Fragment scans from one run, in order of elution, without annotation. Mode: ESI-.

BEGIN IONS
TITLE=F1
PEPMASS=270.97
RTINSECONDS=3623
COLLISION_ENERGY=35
184.897 4
190.968 100
227.242 12
253.280 20
END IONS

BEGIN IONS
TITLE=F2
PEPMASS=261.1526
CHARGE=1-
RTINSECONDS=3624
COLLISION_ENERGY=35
243.131 100
END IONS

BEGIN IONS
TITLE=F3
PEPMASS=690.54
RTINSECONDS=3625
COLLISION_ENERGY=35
375.809 72
389.264 22
395.219 36
405.030 17
412.123 54
496.908 16
507.777 24
537.505 42
551.244 62
589.136 28
592.793 15
597.904 31
600.159 19
602.136 43
602.950 69
606.443 24
622.158 100
627.209 18
645.168 61
653.676 29
655.361 17
656.137 42
671.820 64
673.014 62
END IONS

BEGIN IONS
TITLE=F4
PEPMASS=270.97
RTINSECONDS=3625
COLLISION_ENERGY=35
191.089 100
210.922 5
225.061 4
227.073 12
253.016 23
END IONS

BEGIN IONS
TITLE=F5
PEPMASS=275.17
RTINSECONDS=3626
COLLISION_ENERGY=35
257.258 100
259.073 4
END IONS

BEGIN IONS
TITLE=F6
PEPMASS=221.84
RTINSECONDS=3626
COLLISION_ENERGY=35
94.998 20
101.056 22
109.891 48
111.055 10
124.847 17
130.975 60
135.030 24
138.145 15
141.122 22
174.976 15
177.006 59
178.006 10
179.064 40
185.921 7
187.015 23
190.902 46
193.197 30
199.157 44
204.863 100
206.014 21
END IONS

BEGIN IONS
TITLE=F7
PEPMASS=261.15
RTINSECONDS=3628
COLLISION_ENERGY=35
243.121 100
END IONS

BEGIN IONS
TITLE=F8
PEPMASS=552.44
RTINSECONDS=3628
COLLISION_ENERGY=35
170.863 13
221.900 20
235.175 8
252.760 7
261.240 10
279.061 12
281.281 17
368.175 10
387.036 6
394.339 18
408.232 32
438.213 10
440.960 10
450.906 7
452.210 9
454.311 12
456.314 23
460.114 15
461.021 12
464.467 16
466.002 8
473.528 11
476.181 4
477.655 37
481.143 12
494.248 14
506.106 13
507.076 9
507.799 10
514.365 20
515.999 100
517.187 45
534.482 37
535.403 32
537.030 23
544.114 40
END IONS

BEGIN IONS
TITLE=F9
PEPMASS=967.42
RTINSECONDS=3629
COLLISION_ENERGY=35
374.302 49
715.705 9
870.139 100
893.781 23
902.589 20
917.172 13
921.852 15
948.750 37
END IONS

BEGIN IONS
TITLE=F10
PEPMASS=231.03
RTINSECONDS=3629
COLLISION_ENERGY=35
80.898 15
151.104 100
159.009 8
167.208 3
168.992 12
170.993 4
184.960 8
187.020 8
194.785 9
213.060 35
END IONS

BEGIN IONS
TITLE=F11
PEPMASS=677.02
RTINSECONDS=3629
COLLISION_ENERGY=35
347.263 34
369.273 83
465.283 63
533.956 41
547.653 13
574.575 70
595.062 64
603.207 73
608.748 92
613.277 29
615.930 14
623.203 17
630.313 26
631.434 32
633.672 49
638.205 25
640.649 56
641.572 100
659.029 62
END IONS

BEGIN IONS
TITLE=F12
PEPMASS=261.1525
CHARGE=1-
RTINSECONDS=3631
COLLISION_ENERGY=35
243.101 100
245.191 4
END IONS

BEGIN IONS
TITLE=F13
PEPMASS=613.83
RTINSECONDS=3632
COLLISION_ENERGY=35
202.895 15
255.129 25
276.060 22
359.347 33
368.379 26
413.256 18
435.484 26
438.308 100
439.478 30
462.906 65
478.434 28
498.279 25
502.127 60
516.218 9
518.543 64
526.260 36
545.690 12
548.542 27
550.391 32
551.912 24
555.546 37
567.916 42
569.211 23
574.193 51
576.806 49
585.785 20
590.771 24
591.514 20
594.532 47
595.242 39
596.196 38
596.827 25
597.771 17
605.313 67
END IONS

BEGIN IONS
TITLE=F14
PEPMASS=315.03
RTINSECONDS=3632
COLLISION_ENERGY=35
235.139 100
236.124 5
297.127 13
END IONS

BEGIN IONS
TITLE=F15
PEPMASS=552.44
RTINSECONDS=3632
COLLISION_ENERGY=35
190.896 10
209.135 14
214.041 6
221.884 26
246.092 10
281.943 5
294.191 6
300.237 10
301.854 11
315.387 9
357.292 4
382.083 13
397.469 12
420.125 10
440.384 6
454.068 21
455.038 6
456.322 100
457.323 31
465.805 26
467.147 7
471.512 6
476.351 6
483.999 14
489.081 6
492.244 9
494.319 7
505.859 35
507.869 15
509.617 7
513.994 39
516.191 52
516.810 14
533.988 23
535.382 8
537.279 9
END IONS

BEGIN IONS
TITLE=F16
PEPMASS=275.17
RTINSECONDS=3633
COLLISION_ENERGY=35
257.164 100
END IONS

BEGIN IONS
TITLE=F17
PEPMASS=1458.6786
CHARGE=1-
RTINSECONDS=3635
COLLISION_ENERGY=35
510.376 20
640.414 100
735.196 10
777.516 28
825.349 10
1133.534 10
1151.545 81
1221.782 25
1226.910 8
1244.546 8
1364.544 68
1440.463 11
END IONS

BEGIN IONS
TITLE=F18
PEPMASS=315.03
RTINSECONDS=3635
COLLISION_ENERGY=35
235.176 100
236.141 4
271.195 4
296.258 4
297.197 9
END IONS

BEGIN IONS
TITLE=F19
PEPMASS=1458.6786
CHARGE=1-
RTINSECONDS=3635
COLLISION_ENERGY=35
510.173 29
511.159 9
589.416 5
640.515 58
666.557 6
717.097 8
718.578 10
735.547 19
736.897 11
777.433 43
778.703 4
829.317 13
904.236 8
969.463 3
1133.649 8
1151.546 100
1152.282 25
1153.004 6
1177.969 16
1221.619 53
1222.734 6
1226.794 6
1244.548 15
1245.640 11
1246.242 6
1274.350 14
1274.978 7
1364.470 72
1365.608 94
1414.585 67
1415.863 15
1436.341 9
END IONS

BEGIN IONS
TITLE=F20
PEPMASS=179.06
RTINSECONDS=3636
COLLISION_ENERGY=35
81.059 7
89.053 55
100.913 15
112.852 10
118.919 21
131.070 7
132.978 8
136.991 13
142.825 100
148.894 26
149.973 10
151.098 6
159.077 12
161.046 79
END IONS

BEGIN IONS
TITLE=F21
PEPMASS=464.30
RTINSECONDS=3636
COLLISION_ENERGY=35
185.009 18
223.986 26
256.272 20
280.084 16
302.321 28
305.779 17
318.923 46
336.252 46
348.388 34
370.223 19
372.337 26
376.064 53
376.898 19
377.793 16
386.156 29
390.115 25
392.012 42
393.446 30
402.751 20
407.061 27
411.041 59
418.139 42
419.818 49
422.190 23
423.062 21
426.066 76
427.424 62
428.357 48
429.472 49
444.541 47
445.971 100
446.768 28
447.418 45
448.283 17
450.151 21
461.731 24
END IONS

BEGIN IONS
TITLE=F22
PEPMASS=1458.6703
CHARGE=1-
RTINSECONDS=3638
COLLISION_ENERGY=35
478.761 3
510.189 54
640.722 49
735.481 11
777.678 32
825.388 7
1151.482 100
1221.476 31
1244.042 7
1244.770 17
1274.648 10
1286.709 20
1332.519 14
1339.894 7
1341.308 14
1346.603 4
1364.544 79
1399.442 4
1414.569 89
1422.794 3
END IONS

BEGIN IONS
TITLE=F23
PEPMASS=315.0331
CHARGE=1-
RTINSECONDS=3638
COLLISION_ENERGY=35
235.078 100
236.202 4
271.182 3
297.306 9
END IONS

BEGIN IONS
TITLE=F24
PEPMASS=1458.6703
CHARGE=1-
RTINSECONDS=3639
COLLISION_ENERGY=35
510.149 44
511.456 10
640.498 62
641.325 29
666.517 4
717.622 10
735.611 17
766.192 4
777.497 28
825.490 7
947.401 6
987.897 8
1040.171 11
1132.779 7
1151.559 84
1152.560 47
1177.504 15
1209.905 5
1221.416 15
1244.391 22
1245.631 15
1312.572 4
1364.562 100
1365.583 33
1383.518 5
1414.675 51
1415.697 33
1437.520 22
1440.728 6
END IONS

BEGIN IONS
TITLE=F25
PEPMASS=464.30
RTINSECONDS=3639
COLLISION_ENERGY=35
236.041 5
300.155 18
324.337 5
329.118 3
330.145 13
347.325 6
349.214 11
354.815 3
357.443 10
362.136 3
366.996 5
372.022 15
375.853 11
384.250 10
390.740 14
391.897 15
407.678 4
418.136 26
419.160 8
420.387 100
424.051 12
426.146 23
428.171 66
429.296 10
431.392 6
444.200 22
445.834 24
446.798 6
448.230 9
END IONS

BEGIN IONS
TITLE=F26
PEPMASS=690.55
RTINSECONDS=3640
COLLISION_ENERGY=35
299.361 25
406.915 30
443.371 23
545.064 90
571.665 79
574.224 26
590.154 29
598.871 79
600.114 19
607.307 79
617.193 68
621.935 21
626.071 18
627.443 68
632.072 12
643.986 100
646.694 24
647.414 9
649.265 19
650.690 18
653.885 44
660.883 36
672.119 88
673.075 52
END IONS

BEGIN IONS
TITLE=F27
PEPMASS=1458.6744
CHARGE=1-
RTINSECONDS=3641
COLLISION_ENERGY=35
478.530 8
510.341 29
640.507 65
666.141 4
735.542 6
777.639 16
843.906 5
845.571 6
903.234 3
947.419 14
1132.356 7
1133.986 5
1151.495 83
1152.188 3
1177.773 5
1221.652 7
1244.630 13
1250.802 5
1312.292 14
1355.796 6
1364.680 100
1414.455 47
END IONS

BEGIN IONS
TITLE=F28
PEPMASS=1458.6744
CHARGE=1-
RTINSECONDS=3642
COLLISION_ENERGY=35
510.316 54
511.401 16
570.306 11
640.410 100
666.434 6
735.681 10
764.897 4
777.349 47
778.281 20
825.784 11
1037.564 4
1133.647 7
1142.189 4
1151.492 84
1152.390 68
1177.628 9
1221.531 12
1222.589 17
1244.526 22
1245.911 5
1286.674 8
1312.420 6
1333.711 12
1346.831 4
1364.555 35
1365.766 71
1382.365 5
1398.396 5
1414.601 81
1415.673 45
1441.007 25
END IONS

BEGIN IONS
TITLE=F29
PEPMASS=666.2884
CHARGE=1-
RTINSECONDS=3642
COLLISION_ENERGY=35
264.023 3
301.178 100
306.271 9
418.176 3
434.308 6
443.963 35
452.249 6
462.296 65
486.406 11
540.034 5
558.203 6
565.440 7
575.997 4
588.603 11
592.114 10
593.506 19
594.124 6
595.711 9
603.392 7
619.584 17
620.432 12
621.988 11
624.513 18
629.922 7
631.213 5
643.843 5
647.712 7
648.760 17
656.853 9
END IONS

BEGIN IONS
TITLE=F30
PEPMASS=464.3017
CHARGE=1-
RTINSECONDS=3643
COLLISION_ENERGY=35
280.352 8
334.164 7
338.795 9
349.303 9
367.866 7
373.915 13
375.814 8
377.372 5
392.274 5
402.424 16
406.016 11
418.095 29
419.764 6
420.365 56
421.000 7
421.842 13
426.356 11
428.110 100
429.263 6
430.404 4
446.350 57
449.395 6
END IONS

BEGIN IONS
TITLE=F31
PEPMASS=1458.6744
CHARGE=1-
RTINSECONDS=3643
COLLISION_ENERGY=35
455.878 4
469.014 4
511.431 45
640.495 78
641.718 44
642.592 31
776.900 12
777.810 30
778.564 38
779.471 51
825.547 10
903.587 6
930.230 9
948.408 8
1133.415 7
1152.579 100
1153.319 21
1153.919 23
1221.800 10
1223.238 17
1245.143 13
1276.429 20
1339.623 3
1351.706 10
1365.481 50
1366.469 15
1415.591 69
1416.495 56
1427.717 11
1430.701 6
END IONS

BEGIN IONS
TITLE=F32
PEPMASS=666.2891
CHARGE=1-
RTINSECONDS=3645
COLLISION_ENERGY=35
284.285 10
297.335 19
301.305 92
360.356 24
413.264 16
462.311 100
475.194 40
486.517 53
488.026 12
538.019 20
552.739 31
554.394 63
571.883 95
582.618 63
607.800 18
617.198 12
619.618 63
620.388 19
622.534 12
630.138 36
647.216 43
648.312 78
648.970 54
END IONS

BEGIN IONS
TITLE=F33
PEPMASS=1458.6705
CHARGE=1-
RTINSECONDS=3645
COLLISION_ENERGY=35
479.370 11
480.565 9
510.380 8
511.244 9
511.912 19
640.400 82
641.381 98
642.552 15
735.592 17
737.358 14
778.510 70
827.563 13
844.815 18
904.937 12
964.372 7
1133.535 12
1134.928 71
1151.874 42
1153.185 100
1197.901 39
1222.430 21
1245.479 23
1246.781 49
1280.471 7
1322.702 32
1350.143 11
1365.389 83
1366.050 46
1366.739 13
1402.331 9
1415.807 25
1416.844 47
1441.505 6
END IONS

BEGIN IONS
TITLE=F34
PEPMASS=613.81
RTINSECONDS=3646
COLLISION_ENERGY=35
252.311 37
272.291 10
311.055 10
361.040 30
439.173 11
440.028 14
487.203 19
501.115 12
509.606 13
517.396 20
520.791 40
523.213 51
526.241 9
530.364 8
542.273 13
550.299 31
551.134 21
555.119 7
567.507 23
568.123 9
569.889 37
574.105 23
576.797 73
591.082 100
594.987 62
595.803 73
605.321 62
END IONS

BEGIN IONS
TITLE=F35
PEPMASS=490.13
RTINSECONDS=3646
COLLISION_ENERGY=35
443.232 6
444.046 7
452.487 4
454.292 100
455.225 3
471.550 4
481.323 3
END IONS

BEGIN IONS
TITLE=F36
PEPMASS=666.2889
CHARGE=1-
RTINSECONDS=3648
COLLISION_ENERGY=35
259.165 3
282.019 9
301.180 100
302.372 13
316.074 5
443.992 11
462.182 28
463.226 5
550.086 8
585.113 6
624.502 30
630.167 28
631.265 10
638.661 6
647.736 22
649.205 8
653.651 6
END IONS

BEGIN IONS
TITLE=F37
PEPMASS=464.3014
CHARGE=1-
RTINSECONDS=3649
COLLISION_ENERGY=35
154.896 4
210.899 5
272.925 4
279.103 4
298.304 3
336.877 8
346.922 6
366.973 3
375.116 7
388.862 5
390.947 11
393.437 11
394.287 4
402.434 63
403.409 100
405.394 12
419.204 30
420.426 12
421.311 21
421.984 15
425.029 6
426.683 17
428.190 10
429.175 14
441.846 9
447.206 56
END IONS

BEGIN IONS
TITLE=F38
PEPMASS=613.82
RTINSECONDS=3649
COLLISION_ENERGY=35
208.946 6
216.965 26
388.330 8
389.021 15
443.155 29
526.013 22
529.318 7
535.733 6
539.127 21
549.089 5
550.968 25
553.455 100
557.025 6
567.104 21
567.907 12
571.149 15
577.168 39
578.218 24
595.866 38
601.849 16
604.768 6
END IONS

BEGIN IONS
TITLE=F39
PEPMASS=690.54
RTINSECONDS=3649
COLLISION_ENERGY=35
227.005 39
251.118 11
286.303 26
400.984 31
446.023 9
534.098 56
545.988 9
583.582 13
600.449 7
601.763 33
606.827 24
616.361 9
619.124 30
632.499 11
635.808 60
644.090 18
651.899 31
654.000 15
655.122 15
663.580 68
671.906 100
673.148 66
END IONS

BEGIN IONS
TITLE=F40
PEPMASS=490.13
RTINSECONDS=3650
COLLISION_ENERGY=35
251.841 3
277.242 5
402.058 8
405.017 3
406.177 5
430.319 7
443.739 21
444.785 6
446.832 8
452.524 4
454.270 100
455.393 6
472.329 11
473.035 5
END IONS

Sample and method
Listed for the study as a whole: food metagenome, blank sample
Mass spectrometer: LTQ-FT (Thermo Fisher Scientific)
This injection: organism: food metagenome; food: Yogurt
Title: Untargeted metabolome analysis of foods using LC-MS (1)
